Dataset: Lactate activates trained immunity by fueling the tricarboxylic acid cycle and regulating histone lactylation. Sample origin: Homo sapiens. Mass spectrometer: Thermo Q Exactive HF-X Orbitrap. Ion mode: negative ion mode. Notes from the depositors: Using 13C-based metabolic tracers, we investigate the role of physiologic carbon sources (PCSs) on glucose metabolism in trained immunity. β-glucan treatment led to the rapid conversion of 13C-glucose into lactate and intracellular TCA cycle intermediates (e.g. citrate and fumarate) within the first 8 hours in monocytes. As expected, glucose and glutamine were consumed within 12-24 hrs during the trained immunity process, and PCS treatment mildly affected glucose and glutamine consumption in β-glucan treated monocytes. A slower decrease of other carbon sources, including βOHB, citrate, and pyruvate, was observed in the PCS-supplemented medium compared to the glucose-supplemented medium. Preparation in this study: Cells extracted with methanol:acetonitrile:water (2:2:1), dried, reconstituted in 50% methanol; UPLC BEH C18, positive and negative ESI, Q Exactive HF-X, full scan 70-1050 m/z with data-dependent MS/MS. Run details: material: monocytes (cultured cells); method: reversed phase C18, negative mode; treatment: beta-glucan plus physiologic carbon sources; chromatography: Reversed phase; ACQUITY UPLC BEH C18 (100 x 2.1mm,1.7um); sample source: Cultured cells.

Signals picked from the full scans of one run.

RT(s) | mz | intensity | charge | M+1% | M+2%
803 | 94.981 | 1.0e5 | - | - | -
803 | 96.970 | 8.5e4 | - | - | -
804 | 140.986 | 4.9e4 | - | - | -
804 | 75.009 | 1.1e5 | - | - | -
804 | 101.024 | 3.6e4 | - | - | -
805 | 116.929 | 1.1e5 | - | - | -
805 | 88.988 | 7.3e4 | - | - | -
805 | 218.963 | 6.0e4 | - | - | -
806 | 235.908 | 1.4e4 | - | - | -
806 | 313.886 | 9.8e3 | - | - | -
807 | 145.051 | 1.2e4 | - | - | -
807 | 75.009 | 1.4e5 | - | - | -
807 | 88.988 | 8.6e4 | - | - | -
807 | 312.849 | 1.5e4 | - | - | -
808 | 187.942 | 1.1e5 | - | - | -
809 | 96.970 | 7.2e4 | - | - | -
810 | 229.937 | 1.2e4 | - | - | -
811 | 278.930 | 1.4e4 | - | - | -
812 | 173.958 | 5.4e4 | 1 | 16 | -
812 | 292.891 | 3.1e4 | - | - | -
812 | 314.848 | 1.0e4 | - | - | -
812 | 417.845 | 9.8e3 | - | - | -
813 | 187.942 | 1.1e5 | - | - | -
813 | 208.935 | 1.0e5 | - | - | -
813 | 116.929 | 7.2e4 | - | - | -
813 | 122.025 | 5.6e4 | - | - | -
813 | 310.902 | 2.2e4 | - | - | -
813 | 112.986 | 6.2e4 | - | - | -
813 | 124.007 | 1.3e4 | - | - | -
813 | 145.051 | 1.3e4 | - | - | -
814 | 94.981 | 1.2e5 | - | - | -
815 | 240.871 | 2.0e5 | - | - | -
816 | 154.947 | 1.2e5 | - | - | -
816 | 116.929 | 7.0e4 | - | - | -
816 | 140.986 | 5.2e4 | - | - | -
816 | 396.865 | 1.2e4 | - | - | -
817 | 75.009 | 1.3e5 | - | - | -
817 | 145.051 | 1.1e4 | - | - | -
818 | 167.056 | 1.3e4 | - | - | -
818 | 96.970 | 6.0e4 | - | - | -
